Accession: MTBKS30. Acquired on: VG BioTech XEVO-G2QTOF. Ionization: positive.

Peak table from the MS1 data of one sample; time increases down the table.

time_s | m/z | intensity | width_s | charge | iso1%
296 | 265.178 | 5.3e2 | 1 | - | -
296 | 149.133 | 4.6e2 | 3 | - | -
296 | 503.268 | 7.0e2 | 2 | - | -
296 | 535.364 | 4.8e2 | 2 | 1 | 40
296 | 359.278 | 1.2e3 | 0 | - | -
296 | 157.122 | 9.6e2 | 3 | - | -
296 | 496.166 | 9.4e2 | 3 | 1 | 44
296 | 549.125 | 7.9e2 | 3 | - | -
296 | 357.264 | 6.7e2 | 2 | - | -
296 | 619.242 | 9.6e2 | 2 | - | -
296 | 441.207 | 4.6e2 | 1 | - | -
296 | 519.186 | 1.2e3 | 3 | - | -
296 | 763.281 | 4.9e2 | 1 | 1 | 54
296 | 913.388 | 4.9e2 | 1 | - | -
296 | 690.237 | 4.9e2 | 1 | - | -
296 | 323.254 | 5.6e2 | 1 | - | -
296 | 509.185 | 5.0e2 | 1 | - | -
296 | 662.220 | 4.8e2 | 1 | - | -
296 | 483.203 | 5.1e2 | 0 | - | -
297 | 662.255 | 6.9e2 | 1 | - | -
297 | 663.247 | 5.6e2 | 1 | - | -
297 | 339.253 | 1.0e3 | 3 | - | -
297 | 498.255 | 1.1e3 | 1 | 1 | 37
297 | 110.020 | 4.8e2 | 2 | - | -
297 | 622.262 | 7.4e2 | 1 | 1 | 30
297 | 111.020 | 6.2e2 | 3 | - | -
297 | 327.288 | 4.7e2 | 3 | - | -
297 | 359.277 | 4.8e2 | 1 | - | -
297 | 662.244 | 1.1e3 | 1 | - | -
297 | 315.142 | 5.9e2 | 3 | - | -
297 | 207.135 | 5.0e2 | 1 | - | -
297 | 678.257 | 9.7e2 | 1 | - | -
297 | 340.194 | 4.8e2 | 2 | - | -
298 | 449.111 | 5.2e2 | 2 | - | -
298 | 618.238 | 1.4e3 | 1 | - | -
298 | 835.262 | 9.9e2 | 2 | - | -
298 | 459.216 | 7.9e2 | 2 | - | -
298 | 836.279 | 7.1e2 | 2 | - | -
298 | 678.268 | 9.4e2 | 1 | - | -
298 | 177.055 | 5.8e2 | 3 | - | -
298 | 835.282 | 1.6e3 | 3 | - | -
298 | 321.245 | 4.8e2 | 1 | - | -
298 | 209.158 | 6.2e2 | 1 | - | -
298 | 193.158 | 4.7e2 | 3 | - | -
299 | 678.257 | 1.3e3 | 2 | 1 | 37
299 | 609.148 | 5.7e2 | 1 | - | -
299 | 626.163 | 7.3e2 | 0 | - | -
299 | 449.107 | 5.6e2 | 4 | - | -
299 | 660.253 | 4.7e2 | 1 | - | -
299 | 612.266 | 4.6e2 | 2 | - | -
299 | 411.236 | 6.5e2 | 2 | 1 | 31
299 | 211.169 | 1.6e3 | 1 | - | -
299 | 529.218 | 5.5e2 | 1 | - | -
299 | 459.223 | 9.5e2 | 3 | - | -
299 | 529.197 | 7.4e2 | 1 | - | -
299 | 631.286 | 6.7e2 | 1 | - | -
300 | 491.175 | 7.8e2 | 1 | - | -
300 | 622.256 | 7.5e2 | 1 | - | -
300 | 163.038 | 7.1e2 | 3 | - | -
300 | 690.225 | 6.7e2 | 1 | - | -
300 | 175.149 | 5.8e2 | 1 | - | -
300 | 589.147 | 6.9e2 | 1 | - | -
300 | 250.187 | 5.3e2 | 2 | - | -
300 | 421.188 | 4.6e2 | 1 | - | -
301 | 1250.324 | 1.3e3 | 1 | - | -
301 | 1169.329 | 1.1e3 | 1 | - | -
301 | 492.172 | 5.6e2 | 1 | - | -
301 | 463.171 | 4.9e2 | 1 | - | -
301 | 628.168 | 4.6e2 | 1 | - | -
301 | 1152.351 | 1.3e3 | 1 | - | -
301 | 1171.356 | 7.7e2 | 1 | - | -
301 | 630.280 | 6.4e2 | 1 | - | -
301 | 648.174 | 6.1e2 | 1 | 1 | 32
301 | 1170.383 | 7.5e2 | 1 | - | -
301 | 307.260 | 1.2e3 | 1 | - | -
301 | 209.154 | 9.5e2 | 4 | - | -
301 | 511.188 | 8.9e2 | 5 | - | -
302 | 1251.329 | 1.0e3 | 3 | 1 | 35
302 | 192.147 | 4.5e2 | 3 | - | -
302 | 1170.343 | 6.9e2 | 1 | - | -
302 | 159.116 | 6.2e2 | 2 | - | -
302 | 587.256 | 4.9e2 | 0 | - | -
302 | 581.208 | 4.7e2 | 1 | - | -
302 | 307.264 | 1.0e3 | 4 | - | -
302 | 646.261 | 7.0e2 | 1 | - | -
302 | 1153.368 | 6.5e2 | 1 | - | -
302 | 1071.377 | 4.5e2 | 2 | - | -
302 | 546.206 | 1.6e3 | 4 | 1 | 31
302 | 589.141 | 9.3e2 | 4 | 1 | 39
302 | 289.252 | 5.7e2 | 1 | - | -
302 | 175.148 | 1.1e3 | 2 | - | -
302 | 323.259 | 5.4e2 | 4 | - | -
302 | 289.248 | 5.0e2 | 1 | - | -
302 | 1170.360 | 1.1e3 | 4 | 1 | 43
302 | 648.184 | 7.2e2 | 2 | - | -
302 | 1152.345 | 1.4e3 | 3 | 1 | 59
302 | 646.268 | 9.3e2 | 2 | 1 | 63
302 | 307.269 | 8.6e2 | 1 | - | -
302 | 163.038 | 6.5e2 | 1 | - | -
302 | 481.191 | 6.2e2 | 1 | - | -
302 | 648.172 | 5.7e2 | 1 | - | -
302 | 219.175 | 1.3e3 | 3 | 1 | 15
302 | 1171.356 | 6.3e2 | 1 | - | -
302 | 466.671 | 4.5e2 | 1 | - | -
303 | 201.164 | 1.1e3 | 3 | 1 | 20
303 | 610.149 | 8.1e2 | 3 | - | -
303 | 666.183 | 6.9e2 | 1 | - | -
303 | 610.157 | 9.7e2 | 3 | 1 | 25
303 | 335.111 | 1.1e3 | 3 | - | -
303 | 357.262 | 8.1e2 | 3 | - | -
303 | 325.278 | 4.6e2 | 1 | - | -
303 | 777.264 | 1.4e3 | 1 | - | -
303 | 359.281 | 9.1e2 | 1 | - | -
303 | 435.253 | 7.6e2 | 3 | - | -
303 | 453.268 | 6.4e2 | 1 | - | -
303 | 303.234 | 4.9e2 | 2 | - | -
303 | 439.198 | 4.5e2 | 2 | - | -
303 | 604.265 | 8.5e2 | 1 | 1 | 44
303 | 471.279 | 7.6e2 | 1 | - | -
303 | 610.170 | 4.8e2 | 1 | - | -
303 | 339.255 | 1.1e3 | 2 | 1 | 20
303 | 357.267 | 7.2e2 | 1 | - | -
303 | 497.167 | 5.4e2 | 2 | - | -
303 | 620.297 | 5.0e2 | 1 | 1 | 36
303 | 1152.362 | 1.0e3 | 2 | - | -
303 | 335.120 | 7.9e2 | 1 | - | -
303 | 468.255 | 5.0e2 | 1 | - | -
304 | 344.146 | 4.6e2 | 2 | - | -
304 | 627.166 | 1.4e3 | 1 | 1 | 28
304 | 1250.330 | 1.1e3 | 1 | - | -
304 | 648.210 | 9.6e2 | 1 | 1 | 42
304 | 453.263 | 9.3e2 | 2 | - | -
304 | 610.157 | 7.2e2 | 2 | - | -
304 | 219.179 | 5.6e2 | 1 | - | -
304 | 217.161 | 4.7e2 | 1 | - | -
304 | 604.259 | 1.1e3 | 1 | - | -
304 | 321.242 | 1.0e3 | 3 | - | -
304 | 618.279 | 4.9e2 | 2 | - | -
304 | 284.130 | 4.7e2 | 2 | - | -
304 | 666.194 | 5.5e2 | 1 | - | -
304 | 284.126 | 4.7e2 | 1 | - | -
304 | 706.213 | 4.5e2 | 1 | - | -
304 | 662.253 | 7.2e2 | 3 | - | -
304 | 359.277 | 6.0e2 | 1 | - | -
304 | 323.256 | 5.1e2 | 1 | - | -
304 | 449.112 | 4.6e2 | 1 | - | -
304 | 648.196 | 8.4e2 | 1 | - | -
304 | 249.149 | 1.2e3 | 4 | - | -
304 | 459.308 | 5.2e2 | 1 | - | -
304 | 468.259 | 6.9e2 | 1 | - | -
305 | 439.201 | 5.1e2 | 1 | - | -
305 | 666.177 | 4.8e2 | 1 | - | -
305 | 271.631 | 5.1e2 | 1 | - | -
305 | 777.265 | 6.5e2 | 1 | - | -
305 | 725.379 | 1.5e3 | 2 | - | -
305 | 449.233 | 1.0e3 | 2 | - | -
305 | 192.146 | 8.6e2 | 2 | - | -
305 | 648.214 | 8.0e2 | 2 | - | -
305 | 627.152 | 6.3e2 | 1 | - | -
305 | 164.038 | 5.4e2 | 2 | - | -
305 | 750.290 | 4.9e2 | 1 | - | -
305 | 457.208 | 5.9e2 | 2 | 1 | 36
305 | 439.239 | 4.7e2 | 1 | - | -
305 | 292.639 | 9.2e2 | 2 | - | -
305 | 485.255 | 1.1e3 | 2 | - | -
305 | 627.175 | 7.2e2 | 1 | - | -
305 | 749.285 | 5.1e2 | 1 | - | -
306 | 439.252 | 5.0e2 | 1 | - | -
306 | 306.636 | 8.2e2 | 2 | - | -
306 | 726.383 | 5.3e2 | 2 | - | -
306 | 468.239 | 9.2e2 | 1 | - | -
306 | 560.270 | 8.9e2 | 3 | 1 | 35
306 | 1258.365 | 1.1e3 | 1 | - | -
306 | 614.199 | 1.4e3 | 2 | - | -
306 | 1279.503 | 1.3e3 | 2 | 1 | 89
307 | 1244.424 | 1.1e3 | 1 | - | -
307 | 1279.469 | 7.3e2 | 2 | 1 | 70
307 | 529.203 | 5.4e2 | 3 | - | -
307 | 636.213 | 4.9e2 | 2 | - | -
307 | 1244.402 | 1.1e3 | 2 | 1 | 69
307 | 511.188 | 9.1e2 | 2 | - | -
307 | 493.181 | 4.8e2 | 1 | - | -
307 | 1259.347 | 5.3e2 | 1 | - | -
307 | 1261.409 | 5.0e2 | 2 | 1 | 32
307 | 321.237 | 5.7e2 | 1 | - | -
307 | 1259.892 | 4.9e2 | 2 | 2 | 194
308 | 1245.397 | 5.6e2 | 1 | 1 | 65
308 | 1018.366 | 5.0e2 | 1 | - | -
308 | 467.229 | 4.5e2 | 1 | - | -
308 | 590.149 | 8.0e2 | 1 | - | -
308 | 1017.379 | 4.6e2 | 2 | - | -
308 | 1017.347 | 1.1e3 | 0 | - | -
308 | 625.163 | 9.9e2 | 2 | - | -
308 | 321.243 | 5.8e2 | 2 | - | -
309 | 663.121 | 6.1e2 | 3 | - | -
309 | 362.096 | 5.8e2 | 3 | - | -
309 | 1115.324 | 8.5e2 | 2 | - | -
309 | 590.142 | 9.5e2 | 3 | - | -
309 | 307.265 | 8.8e2 | 2 | 1 | 34
309 | 1017.354 | 1.4e3 | 2 | 1 | 69
309 | 482.189 | 1.3e3 | 4 | 1 | 23
309 | 1115.335 | 5.6e2 | 1 | - | -
309 | 609.152 | 1.2e3 | 2 | - | -
309 | 1018.359 | 6.7e2 | 1 | - | -
309 | 527.204 | 5.6e2 | 1 | - | -
310 | 537.216 | 1.0e3 | 3 | 1 | 39
310 | 650.184 | 6.2e2 | 1 | - | -
310 | 708.235 | 6.2e2 | 1 | - | -
310 | 663.108 | 5.0e2 | 3 | 1 | 46
310 | 1256.374 | 1.2e3 | 2 | - | -
310 | 649.191 | 9.9e2 | 1 | - | -
310 | 537.210 | 8.9e2 | 1 | - | -
310 | 650.175 | 7.7e2 | 2 | - | -
310 | 463.177 | 7.6e2 | 2 | - | -
310 | 642.189 | 9.0e2 | 4 | 1 | 29
310 | 642.177 | 7.4e2 | 2 | - | -
311 | 1257.384 | 6.3e2 | 2 | - | -
311 | 201.164 | 6.9e2 | 7 | 1 | 17
311 | 177.053 | 6.9e2 | 2 | - | -
311 | 158.961 | 5.8e2 | 5 | - | -
311 | 649.165 | 5.1e2 | 3 | - | -
311 | 708.228 | 7.3e2 | 3 | - | -
311 | 621.361 | 7.3e2 | 4 | - | -
311 | 618.276 | 6.7e2 | 2 | - | -
311 | 630.279 | 7.4e2 | 3 | - | -
311 | 1256.346 | 5.6e2 | 1 | - | -
311 | 449.109 | 4.8e2 | 4 | - | -
312 | 239.128 | 7.0e2 | 3 | - | -
312 | 158.963 | 5.0e2 | 3 | - | -
312 | 219.175 | 5.1e2 | 5 | - | -
312 | 439.290 | 7.4e2 | 2 | - | -
312 | 642.183 | 7.3e2 | 2 | - | -
312 | 439.283 | 1.1e3 | 3 | 1 | 24
312 | 1017.357 | 8.6e2 | 3 | - | -
313 | 527.202 | 5.2e2 | 2 | - | -
314 | 547.214 | 5.7e2 | 3 | - | -
314 | 323.257 | 6.6e2 | 2 | - | -
314 | 647.274 | 8.1e2 | 2 | - | -
314 | 628.178 | 6.7e2 | 1 | - | -
314 | 305.248 | 9.5e2 | 3 | - | -
314 | 598.204 | 8.3e2 | 3 | - | -
314 | 1117.352 | 7.3e2 | 1 | - | -
314 | 881.291 | 6.3e2 | 2 | 1 | 68
314 | 1155.377 | 5.0e2 | 2 | 1 | 73
314 | 1118.337 | 5.0e2 | 1 | - | -
314 | 1019.365 | 4.8e2 | 1 | - | -
314 | 628.169 | 4.7e2 | 1 | - | -
314 | 573.147 | 4.9e2 | 1 | - | -
315 | 763.270 | 6.8e2 | 3 | 1 | 29
315 | 219.173 | 4.5e2 | 1 | - | -
315 | 691.228 | 1.2e3 | 2 | - | -
315 | 475.180 | 6.5e2 | 1 | - | -
315 | 1140.361 | 8.0e2 | 1 | - | -
315 | 573.138 | 5.8e2 | 1 | - | -
315 | 1219.337 | 5.3e2 | 2 | - | -
315 | 321.243 | 4.6e2 | 4 | - | -
315 | 467.175 | 8.9e2 | 1 | - | -
315 | 612.167 | 5.0e2 | 2 | - | -
315 | 632.208 | 8.6e2 | 1 | - | -
315 | 475.173 | 7.9e2 | 4 | 1 | 43
315 | 467.209 | 5.4e2 | 2 | - | -
316 | 466.207 | 6.7e2 | 1 | - | -
316 | 530.211 | 1.1e3 | 6 | - | -
316 | 632.179 | 5.7e2 | 2 | - | -
316 | 637.330 | 4.7e2 | 2 | - | -
316 | 207.065 | 7.7e2 | 1 | 1 | 16
316 | 484.205 | 1.4e3 | 7 | - | -
316 | 636.321 | 1.4e3 | 3 | - | -
316 | 1119.350 | 1.3e3 | 3 | - | -
316 | 691.216 | 1.2e3 | 1 | - | -
316 | 467.169 | 1.0e3 | 3 | 1 | 34
316 | 1217.347 | 7.6e2 | 1 | - | -
316 | 449.195 | 6.6e2 | 3 | 1 | 28
316 | 301.215 | 5.1e2 | 4 | 1 | 27
316 | 513.195 | 7.7e2 | 2 | 1 | 25
316 | 495.193 | 6.7e2 | 4 | - | -
316 | 1140.395 | 4.5e2 | 1 | 1 | 70
316 | 495.185 | 5.4e2 | 1 | - | -
316 | 287.241 | 5.4e2 | 1 | - | -
316 | 646.262 | 8.2e2 | 1 | - | -
316 | 1039.388 | 7.4e2 | 2 | - | -
316 | 692.235 | 5.3e2 | 2 | - | -
316 | 612.172 | 5.1e2 | 1 | - | -
317 | 1217.320 | 1.4e3 | 4 | 1 | 71
317 | 1120.358 | 8.8e2 | 4 | - | -
317 | 691.238 | 6.3e2 | 0 | - | -
317 | 662.219 | 4.5e2 | 1 | - | -
317 | 594.157 | 1.6e3 | 5 | - | -
317 | 573.145 | 9.6e2 | 3 | - | -
317 | 1120.340 | 5.6e2 | 2 | - | -
317 | 201.163 | 5.0e2 | 2 | - | -
317 | 177.054 | 6.6e2 | 3 | - | -
317 | 345.151 | 6.4e2 | 2 | - | -
317 | 662.227 | 6.3e2 | 1 | - | -
317 | 467.245 | 4.5e2 | 1 | - | -
317 | 1119.337 | 9.0e2 | 1 | - | -
317 | 1119.375 | 5.4e2 | 1 | - | -
317 | 467.200 | 4.7e2 | 2 | - | -
318 | 692.232 | 8.0e2 | 1 | - | -
318 | 1140.341 | 5.6e2 | 2 | - | -
318 | 1039.396 | 5.2e2 | 1 | - | -
318 | 643.373 | 4.8e2 | 2 | - | -
318 | 495.198 | 5.8e2 | 1 | - | -
318 | 1119.350 | 1.0e3 | 3 | - | -
318 | 762.259 | 4.8e2 | 1 | - | -
318 | 573.132 | 4.6e2 | 1 | - | -
318 | 692.238 | 7.9e2 | 2 | - | -
318 | 594.143 | 5.3e2 | 1 | - | -
318 | 467.188 | 4.8e2 | 1 | - | -
318 | 467.235 | 7.0e2 | 1 | 1 | 48
318 | 662.239 | 6.6e2 | 1 | - | -
319 | 627.280 | 9.3e2 | 2 | - | -
319 | 673.217 | 7.1e2 | 1 | - | -
319 | 672.202 | 1.4e3 | 1 | - | -
319 | 371.205 | 7.9e2 | 1 | - | -
319 | 628.280 | 5.1e2 | 1 | 1 | 41
319 | 1119.367 | 7.5e2 | 1 | - | -
319 | 467.248 | 7.2e2 | 1 | - | -
319 | 513.199 | 8.2e2 | 1 | - | -
319 | 428.187 | 5.9e2 | 1 | - | -
319 | 573.143 | 5.3e2 | 1 | - | -
319 | 561.731 | 5.1e2 | 2 | 2 | 74
319 | 650.188 | 1.4e3 | 2 | - | -
319 | 163.039 | 4.7e2 | 5 | - | -
319 | 537.217 | 4.6e2 | 1 | 1 | 52
319 | 510.174 | 5.4e2 | 1 | - | -
319 | 583.220 | 4.7e2 | 2 | - | -
320 | 363.107 | 9.1e2 | 3 | - | -
320 | 646.260 | 5.0e2 | 1 | - | -
320 | 632.287 | 1.1e3 | 1 | - | -
320 | 307.169 | 1.2e3 | 2 | - | -
320 | 610.715 | 8.4e2 | 2 | 2 | 56
320 | 491.173 | 6.8e2 | 1 | - | -
320 | 611.209 | 5.7e2 | 1 | 2 | 71
320 | 165.091 | 4.7e2 | 1 | - | -
320 | 269.226 | 9.9e2 | 3 | - | -
320 | 557.209 | 4.8e2 | 1 | 1 | 56
320 | 435.256 | 6.1e2 | 1 | - | -
320 | 637.173 | 4.7e2 | 1 | - | -
320 | 521.203 | 4.6e2 | 1 | - | -
321 | 554.248 | 1.0e3 | 3 | - | -
321 | 247.169 | 8.0e2 | 3 | - | -
321 | 431.220 | 7.6e2 | 3 | 1 | 34
321 | 621.186 | 6.2e2 | 2 | - | -
321 | 209.152 | 5.0e2 | 3 | - | -
321 | 428.192 | 1.1e3 | 1 | 1 | 41
321 | 674.217 | 6.2e2 | 1 | - | -
321 | 557.226 | 8.8e2 | 2 | - | -
321 | 633.284 | 5.0e2 | 2 | - | -
321 | 650.192 | 1.4e3 | 2 | - | -
321 | 301.216 | 9.9e2 | 4 | - | -
321 | 202.115 | 7.1e2 | 3 | - | -
321 | 125.059 | 8.2e2 | 3 | - | -
321 | 539.205 | 7.2e2 | 3 | 1 | 27
321 | 719.327 | 7.0e2 | 1 | 1 | 38
321 | 533.248 | 6.9e2 | 1 | - | -
321 | 465.200 | 6.0e2 | 1 | - | -
321 | 655.192 | 7.5e2 | 3 | 1 | 40
321 | 287.234 | 5.5e2 | 1 | - | -
321 | 632.276 | 1.4e3 | 3 | - | -
321 | 494.198 | 7.0e2 | 1 | - | -
321 | 219.174 | 7.2e2 | 3 | - | -
321 | 428.187 | 1.1e3 | 1 | - | -
321 | 539.215 | 4.9e2 | 1 | - | -
322 | 441.301 | 9.3e2 | 1 | - | -
322 | 454.264 | 7.8e2 | 3 | - | -
322 | 662.231 | 7.6e2 | 2 | - | -
322 | 423.290 | 6.0e2 | 3 | - | -
322 | 175.147 | 4.7e2 | 0 | - | -
322 | 557.218 | 6.5e2 | 1 | - | -
322 | 725.373 | 1.2e3 | 1 | - | -
322 | 655.180 | 6.3e2 | 1 | - | -
322 | 435.249 | 7.1e2 | 1 | - | -
322 | 513.211 | 5.3e2 | 2 | - | -
322 | 247.172 | 4.9e2 | 1 | - | -
322 | 449.108 | 4.5e2 | 3 | - | -
322 | 638.208 | 6.3e2 | 1 | - | -
323 | 158.962 | 6.7e2 | 1 | - | -
323 | 484.211 | 5.1e2 | 1 | - | -
323 | 287.238 | 4.8e2 | 1 | - | -
323 | 441.301 | 7.3e2 | 0 | - | -
323 | 579.196 | 5.5e2 | 1 | 1 | 33
323 | 543.190 | 5.0e2 | 1 | - | -
323 | 662.240 | 4.8e2 | 1 | - | -
323 | 692.230 | 5.6e2 | 1 | - | -
323 | 515.233 | 4.5e2 | 1 | - | -
323 | 541.219 | 7.3e2 | 1 | - | -
323 | 305.249 | 6.2e2 | 2 | - | -
323 | 227.166 | 4.9e2 | 1 | - | -
323 | 239.126 | 4.6e2 | 2 | - | -
323 | 514.235 | 6.5e2 | 1 | - | -
324 | 567.204 | 6.6e2 | 1 | - | -
324 | 673.206 | 5.4e2 | 1 | - | -
324 | 201.164 | 8.2e2 | 4 | - | -
324 | 541.223 | 6.2e2 | 2 | - | -
324 | 269.231 | 5.2e2 | 1 | - | -
324 | 646.258 | 4.7e2 | 2 | - | -
324 | 495.208 | 1.2e3 | 3 | 1 | 25
324 | 567.228 | 5.0e2 | 1 | - | -
324 | 579.191 | 7.0e2 | 1 | - | -
